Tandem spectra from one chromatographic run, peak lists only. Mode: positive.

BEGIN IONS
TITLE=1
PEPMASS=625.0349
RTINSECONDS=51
393.9703 4
475.9917 4
477.9899 7
540.0056 16
541.0089 4
558.0160 5
622.0290 100
623.0314 35
END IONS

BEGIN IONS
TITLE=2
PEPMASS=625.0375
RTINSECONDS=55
393.9691 4
455.9851 5
475.9922 4
477.9901 7
540.0050 15
541.0092 5
558.0159 6
622.0286 100
623.0307 34
END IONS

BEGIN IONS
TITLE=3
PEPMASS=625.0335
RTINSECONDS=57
393.9705 5
455.9880 5
475.9945 4
477.9895 7
540.0044 17
541.0065 5
558.0168 6
622.0283 100
623.0317 38
END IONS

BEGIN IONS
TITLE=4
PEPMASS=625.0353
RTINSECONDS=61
393.9707 6
413.9765 4
415.9749 5
475.9914 4
477.9874 7
540.0055 17
541.0063 5
558.0159 7
622.0276 100
623.0313 33
END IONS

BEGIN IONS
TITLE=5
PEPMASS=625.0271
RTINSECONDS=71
477.9898 7
540.0052 14
541.0067 5
558.0172 5
622.0283 100
623.0321 30
END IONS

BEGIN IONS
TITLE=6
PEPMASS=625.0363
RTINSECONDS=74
393.9692 5
413.9749 4
455.9854 5
475.9919 5
477.9883 8
540.0056 17
541.0095 5
558.0170 6
622.0290 100
623.0315 35
END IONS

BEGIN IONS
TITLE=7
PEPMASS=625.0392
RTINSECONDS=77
455.9872 4
477.9869 6
540.0059 15
541.0081 4
558.0145 5
622.0281 100
623.0311 34
END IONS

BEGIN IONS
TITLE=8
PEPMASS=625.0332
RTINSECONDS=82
393.9674 5
477.9889 7
540.0054 17
558.0153 7
622.0283 100
623.0310 33
END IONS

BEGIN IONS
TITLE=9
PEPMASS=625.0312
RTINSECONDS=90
393.9697 7
415.9699 4
477.9894 7
540.0052 20
541.0080 5
558.0173 6
622.0278 100
623.0311 35
END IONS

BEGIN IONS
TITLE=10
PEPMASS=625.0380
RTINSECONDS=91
393.9693 6
455.9865 4
475.9924 6
477.9872 7
540.0049 17
541.0096 5
558.0167 7
622.0279 100
623.0311 38
END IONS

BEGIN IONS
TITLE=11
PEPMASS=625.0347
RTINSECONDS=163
331.9536 4
393.9701 5
413.9754 4
455.9876 4
475.9951 6
477.9885 8
540.0043 20
541.0090 4
558.0181 7
622.0286 100
623.0316 41
END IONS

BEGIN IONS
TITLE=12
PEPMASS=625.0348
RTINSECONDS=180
413.9765 7
455.9841 5
475.9945 5
477.9882 6
540.0057 17
541.0099 5
558.0146 6
622.0287 100
623.0311 38
END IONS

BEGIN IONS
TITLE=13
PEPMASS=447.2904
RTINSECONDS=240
149.0219 8
230.0387 9
293.2114 8
305.0737 7
321.1190 9
355.0183 8
378.9713 7
400.8589 8
447.2917 100
END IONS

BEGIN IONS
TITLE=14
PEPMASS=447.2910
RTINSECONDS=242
99.0434 5
147.0013 4
232.9504 5
241.1087 4
263.0883 4
390.0124 4
443.0789 4
445.2559 3
447.2931 100
END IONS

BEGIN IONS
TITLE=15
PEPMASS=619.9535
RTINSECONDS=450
125.9930 9
204.9717 10
247.9313 7
269.9357 6
270.9287 7
287.9463 10
289.9449 14
290.9304 8
309.9565 8
310.0087 7
311.9476 9
329.9624 11
331.9532 14
332.9345 7
333.9506 13
349.9665 7
351.9616 9
353.9539 8
373.9647 10
393.9695 20
398.9585 7
413.9749 14
415.9717 17
416.9561 12
455.9895 27
457.9847 7
475.9942 24
477.9890 29
478.9881 13
520.0077 6
540.0056 100
541.0045 13
558.0161 27
559.0280 9
560.0173 7
603.0306 8
END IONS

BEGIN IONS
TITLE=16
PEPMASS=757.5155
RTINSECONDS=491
117.0924 100
147.1125 23
175.1320 53
184.0395 19
184.0762 36
184.8893 16
186.1256 19
233.1786 27
283.0842 32
286.1920 17
303.2847 23
311.3015 20
312.2914 20
313.2070 24
315.1590 19
389.2637 16
475.7709 20
487.3245 12
505.3235 17
563.3713 16
661.4435 15
737.4835 20
738.4999 13
746.8070 26
754.6017 19
755.4294 13
757.5183 87
END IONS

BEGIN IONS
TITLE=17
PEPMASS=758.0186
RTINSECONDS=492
86.0972 12
87.9792 12
117.0895 36
175.1340 8
177.1096 11
184.0716 42
196.1408 12
197.1097 11
223.0789 11
237.1149 11
247.2422 12
261.0446 11
262.8690 12
283.2563 10
294.8814 13
300.0609 12
311.2940 12
312.2928 10
313.2422 11
389.2365 10
402.3117 12
426.9147 19
447.2895 20
460.6720 12
463.2433 12
505.3279 8
505.5238 16
548.3873 12
563.3795 10
599.5339 13
603.3825 11
754.4718 10
758.0184 100
END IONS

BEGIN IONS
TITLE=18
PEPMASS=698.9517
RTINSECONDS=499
87.0435 16
88.0521 14
97.0912 13
105.0008 13
184.8860 15
195.1770 16
203.1285 9
227.1274 14
283.2667 10
309.2811 9
311.2891 18
329.8712 14
346.7745 13
387.2371 13
413.2520 11
417.2484 28
470.2573 13
476.2821 9
504.3571 13
591.4089 13
595.0709 13
598.7541 15
646.4076 18
649.4109 9
675.4290 10
675.4578 19
675.9521 11
676.4647 11
697.3390 11
697.3936 13
698.9487 100
END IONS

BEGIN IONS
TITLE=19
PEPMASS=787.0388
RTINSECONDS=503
109.1009 9
115.0819 8
117.0916 23
123.0801 9
125.0788 8
133.0872 9
146.0935 9
159.1107 8
175.1344 18
182.0802 8
184.0707 18
206.0267 8
214.9831 8
247.0168 13
249.1694 8
251.1183 8
253.1203 8
279.1609 8
301.1071 8
309.2827 9
311.2889 10
365.1226 8
388.9359 8
389.2534 12
424.1952 8
444.9509 8
467.2995 8
499.3459 8
601.3591 8
666.4642 8
680.4711 9
685.4525 8
722.6304 9
769.6660 12
785.5353 8
787.0402 100
END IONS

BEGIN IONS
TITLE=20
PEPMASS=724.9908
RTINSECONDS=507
86.9883 14
87.0447 100
117.0934 20
133.0836 13
145.0871 17
157.1241 13
169.0399 15
175.1300 16
177.0954 14
179.1072 14
203.1249 38
211.0909 13
233.1735 16
236.0243 18
243.1135 13
259.8167 15
262.1733 13
311.2870 20
341.1934 15
380.9886 14
399.2217 15
417.2423 27
457.2840 15
475.2886 17
510.8309 14
535.3331 13
553.4584 13
591.3604 17
685.4282 18
704.9658 28
707.4561 14
END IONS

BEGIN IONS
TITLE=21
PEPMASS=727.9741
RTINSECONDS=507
87.0424 26
115.0769 18
145.0856 9
196.8832 8
203.1258 13
218.9428 9
229.1485 10
261.1657 18
280.8668 9
283.2615 12
297.2009 8
299.0198 8
311.2931 19
346.8928 11
413.2899 8
417.2443 14
431.8114 10
475.2931 13
505.3186 8
515.3282 10
545.2017 9
546.3694 8
558.9110 13
573.7968 8
685.4167 12
685.4666 8
704.4688 18
705.4177 8
705.7538 11
720.0356 9
725.1618 15
725.8359 18
726.1618 10
727.9691 100
END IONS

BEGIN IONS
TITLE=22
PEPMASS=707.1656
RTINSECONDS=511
165.1219 9
173.0823 9
184.8899 8
194.0934 9
211.0534 9
221.1911 8
223.0593 8
227.0357 8
233.0266 8
283.2664 7
285.0137 6
286.0051 10
297.0805 6
299.0588 6
301.0591 11
305.0132 7
306.0236 9
343.0120 9
355.0683 6
356.0570 6
357.0624 8
358.0705 15
359.0531 6
361.0200 7
373.1053 10
375.0798 11
413.0514 8
432.0880 6
654.6664 8
703.7507 8
705.4230 6
707.1683 100
END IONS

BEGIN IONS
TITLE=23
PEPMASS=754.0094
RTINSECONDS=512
86.9455 33
87.0423 100
99.0788 56
117.0917 41
135.0980 40
147.0059 28
199.9886 33
203.1299 47
226.9531 34
233.1691 24
235.1623 34
248.9924 34
255.1556 28
261.1654 58
283.2581 44
291.2141 47
311.2939 28
341.1823 31
369.1100 37
370.2357 31
395.1854 31
400.2371 33
406.8177 35
437.0049 32
476.2918 33
582.9972 32
589.3567 38
591.3655 44
592.8476 42
601.9991 31
617.1220 35
733.4834 86
734.5198 34
END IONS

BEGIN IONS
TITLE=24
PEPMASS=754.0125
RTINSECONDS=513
82.0640 29
87.0449 100
88.0483 23
99.0673 24
117.0932 42
119.0962 27
175.1301 26
184.0745 23
184.8860 23
203.1271 55
283.2650 40
307.0521 23
309.2264 23
311.2871 23
314.8584 24
319.1985 26
351.2649 23
371.2482 27
381.1866 23
391.2721 26
417.7921 23
429.2879 34
466.2752 33
494.2823 26
499.3158 28
529.0074 25
533.3322 23
591.3650 32
602.3555 28
647.4043 23
649.0124 26
679.5809 35
687.4061 24
733.5254 40
734.4811 23
END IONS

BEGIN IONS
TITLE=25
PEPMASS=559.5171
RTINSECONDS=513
123.0447 8
203.0900 10
212.0933 9
241.0377 9
253.9229 6
287.9227 8
288.9780 9
295.8705 8
351.1977 8
400.2691 9
413.2578 9
515.3104 10
515.4393 7
523.2786 5
557.4178 9
559.5125 100
END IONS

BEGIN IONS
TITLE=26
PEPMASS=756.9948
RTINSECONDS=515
87.0463 38
97.0676 10
175.1337 12
184.0794 16
197.1238 9
200.1156 13
203.1289 23
221.1379 10
255.1604 6
283.1646 9
283.2606 8
311.2911 12
341.2014 10
353.2161 10
359.2013 12
371.2444 7
417.2446 15
443.8300 10
457.3186 10
473.2673 7
476.3016 7
534.3430 17
555.5505 15
559.5090 7
560.5331 7
592.3766 13
615.2195 9
647.4157 11
649.4124 10
689.4481 7
733.4839 8
753.4610 8
756.9939 100
END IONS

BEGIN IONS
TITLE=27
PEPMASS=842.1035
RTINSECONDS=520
87.0470 20
97.1030 19
117.0912 100
118.0922 23
119.1007 24
123.0845 23
157.1042 24
175.1326 96
177.1353 20
186.1202 25
215.1462 24
231.1548 22
233.1713 59
234.1741 24
255.1596 18
276.9322 20
291.2224 31
302.2070 20
305.1812 20
338.9499 20
389.2463 34
429.2814 17
448.2972 18
467.3081 19
487.3243 34
505.3058 20
545.3596 32
559.5165 49
563.3664 26
598.7298 25
603.4135 18
661.4797 18
737.4894 17
842.0916 16
END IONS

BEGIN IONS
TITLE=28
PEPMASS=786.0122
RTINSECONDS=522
87.0440 8
145.0883 8
184.8877 5
203.1295 19
207.0972 6
219.1053 6
233.0177 6
261.1759 7
281.1002 9
284.8163 7
311.2906 8
341.1888 6
359.2033 6
386.9592 6
417.2423 7
458.2776 6
475.2798 5
501.2406 6
515.3213 6
534.3346 6
559.5220 8
560.4984 6
649.4227 6
650.4163 6
690.4542 5
741.6030 6
756.8601 6
763.0101 6
763.5181 6
763.9661 5
767.5231 6
771.5367 6
778.6945 5
782.8010 6
783.0330 6
786.0161 100
END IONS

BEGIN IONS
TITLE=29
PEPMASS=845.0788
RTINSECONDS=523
80.9513 6
117.0907 8
118.0923 8
127.0778 9
151.0785 7
175.1335 14
176.1350 10
197.1127 7
233.1705 11
253.1580 9
255.1563 6
282.2794 9
291.2155 9
311.2953 7
429.2775 6
447.2302 7
505.2954 6
559.4645 5
559.5184 11
560.5241 12
563.3572 6
661.4527 6
679.4952 5
724.1305 11
777.5389 8
833.6292 7
843.5729 13
845.0856 100
END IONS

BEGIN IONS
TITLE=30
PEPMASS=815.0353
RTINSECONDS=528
87.0441 11
97.0675 5
158.9665 4
184.0744 5
200.1210 6
203.0956 4
203.1254 7
229.1409 5
261.1671 7
295.1446 5
311.3053 4
319.2022 4
341.1952 7
346.7853 4
359.1992 4
364.2137 4
382.2447 5
415.1909 4
417.2368 8
487.3145 4
504.9158 4
516.3459 4
529.3141 5
591.3727 5
592.3663 4
631.3985 5
651.2463 6
763.0018 6
766.4904 4
774.9854 4
791.5343 9
812.5205 7
815.0344 100
END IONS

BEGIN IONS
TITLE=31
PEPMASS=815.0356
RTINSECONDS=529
81.0692 5
87.0454 30
117.0902 5
145.0836 6
157.1184 6
168.0447 5
181.0850 7
193.1457 5
203.1311 15
207.0999 5
235.0251 5
257.1723 5
307.1988 5
309.2826 5
342.1986 5
372.9847 5
412.2424 5
417.2444 6
431.2040 5
443.8257 5
458.2985 5
487.1140 5
515.3165 11
533.3026 5
559.5143 7
590.3438 5
591.3748 5
603.4020 5
696.1271 6
752.0022 5
762.0402 5
762.2491 5
765.5024 7
805.4495 5
812.5616 6
815.0349 100
END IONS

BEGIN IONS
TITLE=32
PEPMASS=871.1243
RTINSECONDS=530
87.0441 38
115.0745 35
117.0908 97
118.0926 45
135.0796 19
159.1440 15
170.0370 25
175.1337 74
176.1390 15
191.0398 18
200.1212 24
233.1733 100
234.1766 15
244.1675 20
255.1517 20
256.1482 17
263.0433 17
291.2154 38
313.2004 19
349.2610 17
389.2563 43
401.9563 18
421.0428 18
429.2816 16
465.3423 21
503.3289 26
545.3677 21
555.8508 22
572.0384 20
672.4048 18
749.5358 18
796.5793 15
814.7338 20
824.5343 17
853.5951 17
END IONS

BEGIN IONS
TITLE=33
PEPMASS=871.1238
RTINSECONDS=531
91.0769 22
115.0752 44
117.0925 48
118.0944 27
173.1228 18
175.1311 100
177.1492 25
186.1202 70
191.1059 23
196.0874 20
215.1461 23
226.0782 22
233.1747 75
244.1644 22
251.1904 19
255.1508 32
273.1808 19
291.2146 21
333.0583 20
338.1695 20
445.2703 25
447.2881 25
503.3241 21
505.3282 25
506.8784 21
565.0016 20
603.4173 27
612.3826 19
621.4065 24
719.4969 19
737.4830 27
757.1172 23
795.5382 19
806.5975 20
816.7371 19
869.3359 22
END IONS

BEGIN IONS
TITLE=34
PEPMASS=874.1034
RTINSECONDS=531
115.0746 7
117.0912 22
157.1296 7
163.0743 8
175.1336 13
198.1317 11
233.1755 23
291.2176 19
302.7127 10
313.1930 11
317.8875 6
331.2097 8
349.2520 7
365.9455 8
389.2440 10
395.2135 8
427.2359 9
429.2674 7
434.9721 7
447.2905 9
496.8318 8
543.1583 9
548.8189 6
563.3746 11
629.5335 6
655.4363 8
675.5175 7
680.4902 7
737.4940 6
738.5146 7
796.5510 10
822.6373 7
867.5636 7
871.6028 7
872.5984 17
874.1040 100
END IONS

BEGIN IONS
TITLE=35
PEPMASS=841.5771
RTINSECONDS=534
87.0447 100
133.0860 28
145.0900 21
157.1256 16
175.1334 26
187.1158 26
203.1257 49
213.9885 22
254.0426 17
255.1561 17
261.1688 17
273.0754 20
292.2303 17
307.1080 21
312.3018 21
354.8759 17
389.1754 18
399.2260 22
419.2936 18
453.8627 17
474.4685 19
475.2823 18
494.3577 18
515.3184 22
611.9142 17
629.7571 18
633.7564 23
642.4138 20
707.4667 22
760.5485 17
765.4973 19
821.5566 16
END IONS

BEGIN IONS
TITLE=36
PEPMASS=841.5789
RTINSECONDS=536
87.0448 100
99.0790 20
115.0742 13
157.1225 12
166.0988 12
175.1313 32
176.2168 11
203.1272 15
229.1304 13
233.1726 23
235.9633 11
255.1593 20
257.2394 12
261.1694 48
262.1721 12
269.1146 12
320.1985 11
342.1941 12
359.2024 13
399.2354 15
417.2486 13
418.2454 16
475.2836 21
562.8876 15
591.3700 18
649.3578 11
649.4152 14
707.2262 12
786.5660 12
792.4974 11
823.5359 12
838.5901 11
END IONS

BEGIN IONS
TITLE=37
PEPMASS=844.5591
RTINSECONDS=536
87.0455 29
127.0464 10
145.0824 9
157.1225 11
188.0978 7
190.8971 8
200.1212 8
219.1789 9
261.1731 7
313.1995 8
319.2143 17
341.1938 10
352.8569 7
363.1204 9
415.2278 13
417.2444 10
429.2943 9
475.2838 9
476.2880 8
487.3163 9
493.9639 8
517.3334 7
533.3368 10
566.7828 8
576.9597 7
591.3702 8
593.6485 10
622.7057 8
719.3846 8
821.0381 9
823.5341 8
840.8373 8
844.5570 100
END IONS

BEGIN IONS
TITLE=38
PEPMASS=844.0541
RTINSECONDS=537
87.0454 19
101.1333 5
115.0754 7
186.0140 5
186.1254 6
197.1292 5
203.1251 8
233.1857 6
249.8762 8
255.1577 5
307.1566 5
319.2175 7
359.1995 7
367.8104 6
399.2349 6
410.9936 5
417.2377 8
418.2521 5
458.2726 5
475.2864 7
477.2920 9
551.7451 5
574.3527 6
591.3691 5
631.3954 6
647.3897 5
731.5275 5
765.5000 14
782.2706 6
820.5518 6
822.0652 5
840.5646 8
841.5656 6
841.6255 6
844.0569 100
END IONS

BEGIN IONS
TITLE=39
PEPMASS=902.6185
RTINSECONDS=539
87.0477 7
117.0908 13
140.0633 5
163.0965 7
175.1357 32
190.0197 7
229.1544 9
233.1760 9
237.9617 8
244.1734 10
250.1059 7
255.1576 8
273.1844 6
291.2176 5
313.1954 11
357.2166 6
389.2564 10
408.3094 9
416.8357 7
429.2822 10
448.3021 7
463.0826 5
505.3301 5
615.8675 6
621.4182 5
631.0964 7
656.3124 9
680.4683 6
696.6666 6
823.0586 7
898.9547 17
899.3082 8
899.9500 6
901.0974 8
902.6200 100
END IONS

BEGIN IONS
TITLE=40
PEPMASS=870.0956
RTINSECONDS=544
87.0450 100
117.0902 18
123.0404 12
157.1223 13
175.1358 15
190.0201 13
200.1190 12
203.1262 51
204.1362 12
206.1525 13
233.1753 15
237.1058 13
251.1890 12
261.1722 18
291.2089 16
300.9552 11
319.2161 16
341.1923 20
342.2018 13
349.2586 18
359.2014 15
366.2923 15
393.7343 12
417.2430 17
475.2859 24
476.2967 11
533.3297 11
573.6735 13
586.3687 13
591.3675 27
689.4521 13
823.5414 11
850.5610 18
850.6017 11
867.6348 12
870.1061 24
END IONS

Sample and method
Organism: Homo sapiens
Instrument: maXis
Preparation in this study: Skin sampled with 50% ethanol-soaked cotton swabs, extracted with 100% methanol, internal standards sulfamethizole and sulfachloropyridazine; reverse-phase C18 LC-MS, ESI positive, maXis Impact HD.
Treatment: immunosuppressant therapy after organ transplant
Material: axilla skin swab
Extract: methanol 100%
Method: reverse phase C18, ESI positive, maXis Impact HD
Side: Right
Clinical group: transplant recipients, chronic illness
Time: clinic visit
Project: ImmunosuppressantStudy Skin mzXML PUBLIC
